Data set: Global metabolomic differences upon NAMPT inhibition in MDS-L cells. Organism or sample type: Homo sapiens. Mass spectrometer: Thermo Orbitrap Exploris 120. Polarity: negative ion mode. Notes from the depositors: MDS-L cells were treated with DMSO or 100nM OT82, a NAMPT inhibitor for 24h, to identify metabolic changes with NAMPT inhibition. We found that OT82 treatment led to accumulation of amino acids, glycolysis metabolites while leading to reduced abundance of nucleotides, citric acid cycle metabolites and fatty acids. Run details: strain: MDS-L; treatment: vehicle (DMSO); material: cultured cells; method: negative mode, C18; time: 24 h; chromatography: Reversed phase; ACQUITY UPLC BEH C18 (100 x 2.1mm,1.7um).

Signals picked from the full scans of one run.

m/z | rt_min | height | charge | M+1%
241.075 | 3.82 | 6.2e4 | - | -
164.072 | 3.82 | 4.0e4 | - | -
229.181 | 3.82 | 3.9e4 | - | -
283.192 | 3.82 | 3.4e4 | - | -
161.082 | 3.82 | 3.4e4 | - | -
502.294 | 3.82 | 3.4e4 | - | -
287.186 | 3.82 | 2.8e4 | - | -
116.934 | 3.82 | 2.8e5 | - | -
132.929 | 3.82 | 2.6e5 | - | -
217.003 | 3.82 | 2.1e5 | - | -
133.014 | 3.82 | 1.2e5 | - | -
146.926 | 3.82 | 9.1e4 | - | -
327.254 | 3.82 | 8.6e4 | - | -
241.181 | 3.82 | 6.5e4 | - | -
148.924 | 3.82 | 5.1e4 | - | -
933.929 | 3.82 | 4.9e4 | - | -
339.200 | 3.82 | 4.2e4 | - | -
884.831 | 3.82 | 3.6e4 | - | -
164.889 | 3.82 | 3.3e4 | - | -
157.123 | 3.83 | 2.5e5 | - | -
204.904 | 3.83 | 7.1e4 | - | -
838.338 | 3.83 | 5.2e4 | - | -
198.905 | 3.83 | 4.7e4 | - | -
202.903 | 3.83 | 4.6e4 | - | -
838.537 | 3.83 | 4.5e4 | - | -
355.285 | 3.83 | 4.3e4 | - | -
452.338 | 3.83 | 4.2e4 | - | -
315.254 | 3.83 | 3.1e4 | - | -
300.103 | 3.83 | 2.8e4 | - | -
156.895 | 3.83 | 2.1e5 | - | -
234.872 | 3.83 | 1.5e5 | - | -
255.197 | 3.83 | 1.0e5 | - | -
88.988 | 3.83 | 9.7e4 | - | -
311.223 | 3.83 | 3.7e4 | - | -
798.513 | 3.83 | 3.1e4 | - | -
329.233 | 3.83 | 3.1e4 | - | -
882.671 | 3.83 | 2.8e4 | - | -
162.893 | 3.84 | 3.6e5 | - | -
171.139 | 3.84 | 3.2e5 | - | -
160.893 | 3.84 | 2.6e5 | - | -
159.894 | 3.84 | 2.3e5 | - | -
161.894 | 3.84 | 1.6e5 | - | -
158.893 | 3.84 | 1.3e5 | - | -
299.044 | 3.84 | 6.9e4 | - | -
147.030 | 3.84 | 5.4e4 | - | -
122.025 | 3.84 | 5.1e4 | - | -
240.871 | 3.84 | 2.6e5 | - | -
238.870 | 3.84 | 1.8e5 | - | -
271.228 | 3.84 | 1.5e5 | - | -
164.896 | 3.84 | 1.5e5 | - | -
338.795 | 3.84 | 1.3e5 | - | -
236.871 | 3.84 | 1.1e5 | - | -
369.301 | 3.84 | 4.6e4 | - | -
585.365 | 3.84 | 4.2e4 | - | -
340.796 | 3.85 | 2.0e5 | 1 | 17
237.871 | 3.85 | 1.7e5 | - | -
337.796 | 3.85 | 1.3e5 | - | -
334.798 | 3.85 | 1.1e5 | - | -
242.873 | 3.85 | 9.6e4 | - | -
239.871 | 3.85 | 9.5e4 | - | -
336.796 | 3.85 | 8.0e4 | - | -
383.317 | 3.85 | 4.2e4 | - | -
882.776 | 3.85 | 3.1e4 | - | -
269.212 | 3.85 | 1.7e5 | 1 | 21
185.155 | 3.85 | 7.4e4 | - | -
426.022 | 3.85 | 4.5e4 | - | -
260.976 | 3.86 | 6.9e4 | - | -
156.001 | 3.86 | 3.6e4 | - | -
136.991 | 3.86 | 2.8e4 | - | -
339.796 | 3.86 | 8.0e4 | - | -
143.916 | 3.86 | 3.9e4 | - | -
378.241 | 3.87 | 3.7e4 | - | -
244.095 | 3.87 | 5.0e4 | - | -
364.961 | 3.87 | 4.6e4 | - | -
99.006 | 3.87 | 1.7e5 | - | -
227.202 | 3.87 | 7.2e4 | - | -
258.913 | 3.87 | 3.2e4 | - | -
135.895 | 3.88 | 1.6e5 | - | -
199.170 | 3.88 | 1.2e5 | - | -
132.900 | 3.88 | 8.2e4 | - | -
137.892 | 3.88 | 6.0e4 | - | -
411.348 | 3.88 | 3.6e4 | - | -
401.302 | 3.88 | 3.1e4 | - | -
78.959 | 3.89 | 3.1e5 | - | -
299.259 | 3.89 | 4.5e4 | - | -
177.903 | 3.89 | 2.9e4 | - | -
192.911 | 3.89 | 2.3e5 | - | -
297.244 | 3.89 | 7.1e4 | - | -
154.928 | 3.89 | 6.1e4 | - | -
436.813 | 3.89 | 3.2e4 | - | -
216.928 | 3.90 | 1.3e5 | - | -
318.891 | 3.90 | 4.1e4 | - | -
282.958 | 3.91 | 9.7e4 | - | -
176.936 | 3.91 | 6.6e4 | - | -
342.895 | 3.91 | 3.4e4 | - | -
456.846 | 3.91 | 3.1e4 | - | -
253.217 | 3.91 | 2.9e4 | - | -
198.918 | 3.91 | 6.1e4 | - | -
178.973 | 3.91 | 1.5e5 | - | -
273.883 | 3.91 | 8.4e4 | - | -
298.932 | 3.91 | 6.7e4 | - | -
213.186 | 3.91 | 5.1e4 | - | -
164.957 | 3.91 | 3.7e4 | - | -
260.892 | 3.91 | 3.7e4 | - | -
270.889 | 3.91 | 3.1e4 | - | -
174.947 | 3.92 | 1.4e5 | - | -
197.895 | 3.92 | 6.0e4 | - | -
338.826 | 3.92 | 2.7e4 | - | -
176.895 | 3.92 | 6.7e4 | - | -
274.887 | 3.92 | 3.2e4 | - | -
118.952 | 3.92 | 2.8e4 | - | -
118.927 | 3.93 | 2.0e5 | - | -
314.905 | 3.93 | 5.4e4 | - | -
350.860 | 3.93 | 3.6e4 | - | -
320.914 | 3.93 | 2.8e4 | - | -
272.883 | 3.94 | 3.8e5 | - | -
336.887 | 3.94 | 6.0e4 | - | -
339.003 | 3.94 | 5.6e4 | - | -
358.869 | 3.94 | 3.5e4 | - | -
274.872 | 3.94 | 4.2e4 | - | -
356.846 | 3.95 | 4.3e4 | - | -
338.836 | 3.95 | 3.8e4 | - | -
316.854 | 3.95 | 8.7e4 | - | -
200.955 | 3.95 | 4.2e4 | - | -
376.805 | 3.95 | 3.0e4 | - | -
161.100 | 3.96 | 6.1e4 | - | -
191.020 | 3.96 | 4.0e4 | - | -
136.962 | 3.97 | 3.3e4 | - | -
297.820 | 3.97 | 3.0e4 | - | -
292.837 | 3.98 | 8.1e4 | - | -
216.919 | 3.98 | 4.4e4 | - | -
96.960 | 3.98 | 2.2e5 | - | -
296.820 | 3.98 | 8.6e4 | - | -
296.829 | 3.98 | 5.4e4 | - | -
316.779 | 3.98 | 4.1e4 | - | -
76.970 | 3.99 | 3.9e4 | - | -
257.846 | 3.99 | 3.8e4 | - | -
218.852 | 3.99 | 6.5e4 | - | -
196.904 | 4.00 | 5.2e4 | - | -
316.844 | 4.00 | 2.8e4 | - | -
93.021 | 4.00 | 1.5e5 | - | -
318.802 | 4.00 | 5.8e4 | - | -
96.960 | 4.00 | 2.1e5 | - | -
214.859 | 4.00 | 1.4e5 | - | -
95.980 | 4.00 | 2.8e4 | - | -
256.846 | 4.01 | 1.6e5 | - | -
236.887 | 4.01 | 1.2e5 | - | -
372.808 | 4.01 | 3.5e4 | - | -
96.960 | 4.02 | 2.1e5 | - | -
217.854 | 4.02 | 2.8e5 | - | -
316.890 | 4.02 | 1.0e5 | 1 | 29
238.913 | 4.02 | 3.2e4 | - | -
82.954 | 4.04 | 3.4e4 | - | -
315.894 | 4.05 | 3.0e4 | - | -
438.761 | 4.06 | 2.9e4 | - | -
272.820 | 4.07 | 4.4e4 | - | -
96.960 | 4.07 | 1.9e5 | - | -
118.927 | 4.09 | 1.6e5 | - | -
78.959 | 4.09 | 1.9e5 | - | -
96.960 | 4.14 | 1.7e5 | - | -
97.041 | 4.16 | 6.0e4 | - | -
154.928 | 4.16 | 3.1e4 | - | -
74.025 | 4.18 | 1.3e5 | - | -
113.024 | 4.18 | 6.7e4 | - | -
121.030 | 4.21 | 7.7e4 | - | -
74.025 | 4.22 | 1.2e5 | - | -
124.040 | 4.22 | 6.7e4 | - | -
97.041 | 4.23 | 6.4e4 | - | -
106.041 | 4.23 | 1.6e5 | - | -
223.020 | 4.24 | 3.5e4 | - | -
352.945 | 4.24 | 5.9e4 | - | -
116.972 | 4.25 | 1.1e5 | - | -
310.935 | 4.25 | 4.6e4 | - | -
368.977 | 4.25 | 4.5e4 | - | -
304.940 | 4.25 | 3.6e4 | - | -
376.907 | 4.25 | 2.8e4 | - | -
142.020 | 4.26 | 1.0e5 | - | -
121.030 | 4.26 | 8.2e4 | - | -
112.986 | 4.26 | 1.3e5 | - | -
434.949 | 4.26 | 3.5e4 | - | -
228.932 | 4.26 | 3.4e4 | - | -
328.984 | 4.27 | 4.9e4 | - | -
124.002 | 4.27 | 3.5e4 | - | -
115.051 | 4.27 | 8.2e4 | - | -
392.938 | 4.27 | 4.1e4 | - | -
314.969 | 4.27 | 2.8e4 | - | -
118.927 | 4.28 | 1.2e5 | - | -
95.025 | 4.28 | 8.4e4 | - | -
386.943 | 4.28 | 2.7e4 | - | -
109.041 | 4.29 | 1.0e5 | - | -
143.035 | 4.29 | 2.8e4 | - | -
112.986 | 4.30 | 1.1e5 | - | -
143.035 | 4.32 | 2.9e4 | - | -
121.030 | 4.32 | 7.3e4 | - | -
96.960 | 4.33 | 1.3e5 | - | -
109.041 | 4.33 | 9.8e4 | - | -
94.030 | 4.37 | 3.2e4 | - | -
121.030 | 4.37 | 8.0e4 | - | -
118.927 | 4.39 | 1.1e5 | - | -
109.041 | 4.39 | 9.6e4 | - | -
89.024 | 4.44 | 1.2e5 | - | -
132.923 | 4.46 | 7.8e4 | - | -
143.035 | 4.46 | 2.9e4 | - | -
96.960 | 4.47 | 1.4e5 | - | -
121.030 | 4.47 | 9.2e4 | - | -
124.040 | 4.49 | 7.6e4 | - | -
94.030 | 4.49 | 3.2e4 | - | -
136.892 | 4.50 | 1.1e5 | - | -
127.040 | 4.50 | 3.3e4 | - | -
121.030 | 4.51 | 8.7e4 | - | -
96.960 | 4.53 | 1.3e5 | - | -
160.893 | 4.54 | 1.3e5 | - | -
112.986 | 4.54 | 9.9e4 | - | -
109.041 | 4.54 | 9.9e4 | - | -
121.030 | 4.55 | 9.6e4 | - | -
118.927 | 4.56 | 1.1e5 | - | -
94.030 | 4.56 | 2.7e4 | - | -
112.986 | 4.57 | 1.0e5 | - | -
86.025 | 4.59 | 1.0e5 | - | -
118.927 | 4.62 | 1.0e5 | - | -
109.041 | 4.62 | 7.8e4 | - | -
89.024 | 4.63 | 1.3e5 | - | -
97.041 | 4.64 | 9.6e4 | - | -
166.994 | 4.64 | 8.8e4 | - | -
124.040 | 4.64 | 7.4e4 | - | -
112.986 | 4.65 | 1.0e5 | - | -
86.025 | 4.66 | 1.1e5 | - | -
97.041 | 4.67 | 9.7e4 | - | -
124.040 | 4.67 | 8.3e4 | - | -
127.040 | 4.67 | 3.5e4 | - | -
94.030 | 4.67 | 3.0e4 | - | -
121.030 | 4.69 | 9.1e4 | - | -
143.035 | 4.70 | 2.8e4 | - | -
94.030 | 4.73 | 3.1e4 | - | -
86.025 | 4.74 | 1.1e5 | - | -
143.035 | 4.74 | 2.9e4 | - | -
121.030 | 4.74 | 9.4e4 | - | -
124.040 | 4.76 | 7.9e4 | - | -
97.041 | 4.77 | 1.0e5 | - | -
121.030 | 4.78 | 8.4e4 | - | -
143.035 | 4.84 | 3.3e4 | - | -
113.036 | 4.84 | 7.8e4 | - | -
87.009 | 4.85 | 9.4e4 | - | -
97.041 | 4.85 | 8.9e4 | 1 | 9
162.056 | 4.85 | 3.2e4 | - | -
124.040 | 4.85 | 8.6e4 | - | -
97.041 | 4.87 | 9.3e4 | - | -
109.041 | 4.87 | 7.0e4 | - | -
121.030 | 4.87 | 1.0e5 | - | -
112.986 | 4.89 | 1.1e5 | - | -
160.893 | 4.89 | 1.2e5 | - | -
87.009 | 4.91 | 8.5e4 | - | -
89.024 | 4.91 | 1.2e5 | - | -
124.040 | 4.92 | 8.1e4 | - | -
96.960 | 4.92 | 1.2e5 | - | -
109.041 | 4.93 | 7.6e4 | - | -
103.004 | 4.95 | 8.6e4 | - | -
124.040 | 4.98 | 8.2e4 | - | -
109.041 | 4.99 | 7.1e4 | - | -
